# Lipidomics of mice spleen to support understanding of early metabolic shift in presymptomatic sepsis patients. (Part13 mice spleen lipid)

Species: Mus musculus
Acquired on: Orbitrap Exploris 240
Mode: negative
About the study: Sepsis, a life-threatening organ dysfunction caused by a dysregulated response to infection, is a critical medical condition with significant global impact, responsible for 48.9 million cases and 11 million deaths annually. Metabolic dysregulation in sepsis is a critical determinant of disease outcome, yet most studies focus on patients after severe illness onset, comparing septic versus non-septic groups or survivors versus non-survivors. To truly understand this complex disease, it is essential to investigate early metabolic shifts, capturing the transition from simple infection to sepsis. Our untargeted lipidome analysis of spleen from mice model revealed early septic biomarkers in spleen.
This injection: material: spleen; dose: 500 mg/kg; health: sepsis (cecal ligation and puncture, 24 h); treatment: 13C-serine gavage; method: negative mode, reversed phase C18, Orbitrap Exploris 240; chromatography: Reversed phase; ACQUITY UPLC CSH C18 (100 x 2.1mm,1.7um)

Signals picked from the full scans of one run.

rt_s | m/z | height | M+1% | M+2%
856 | 1444.249 | 3.1e5 | 136 | 92
856 | 595.100 | 2.9e5 | - | -
857 | 1430.120 | 4.3e5 | - | -
857 | 1144.206 | 4.1e5 | 91 | 57
857 | 1427.113 | 3.4e5 | 131 | -
857 | 1366.210 | 3.0e5 | - | -
857 | 804.106 | 2.7e5 | - | -
857 | 1481.142 | 1.9e5 | 136 | -
858 | 938.685 | 4.2e5 | 54 | 21
858 | 1143.205 | 3.5e5 | - | -
858 | 803.105 | 3.2e5 | - | -
858 | 1326.198 | 2.9e5 | 131 | -
858 | 1359.186 | 2.2e5 | - | -
858 | 1325.202 | 2.1e5 | - | -
858 | 1329.192 | 2.0e5 | - | -
858 | 1012.202 | 1.7e5 | - | -
859 | 1257.287 | 1.1e6 | 110 | -
859 | 1278.210 | 6.4e5 | 70 | 52
859 | 1276.213 | 4.6e5 | 106 | -
859 | 1258.151 | 3.6e5 | 91 | 86
859 | 1256.148 | 2.2e5 | 92 | -
859 | 1185.326 | 2.1e5 | 107 | 69
860 | 1268.183 | 7.5e5 | - | -
860 | 1270.171 | 5.6e5 | 70 | 46
860 | 1308.277 | 3.6e5 | 112 | 72
860 | 1307.276 | 2.7e5 | - | -
862 | 1376.260 | 1.7e5 | - | -
862 | 1425.173 | 5.7e5 | - | -
862 | 791.536 | 4.7e5 | 43 | -
862 | 1352.321 | 2.3e5 | - | -
863 | 705.597 | 9.3e5 | 57 | 17
863 | 1414.153 | 5.5e5 | - | -
863 | 781.507 | 5.4e5 | 61 | 53
863 | 771.478 | 5.2e5 | 52 | 82
863 | 806.595 | 3.9e5 | 65 | -
863 | 1330.211 | 3.5e5 | 88 | 71
863 | 1413.149 | 3.4e5 | - | -
863 | 762.581 | 2.5e5 | 56 | -
863 | 646.611 | 2.5e5 | - | -
863 | 1384.275 | 2.3e5 | 104 | 83
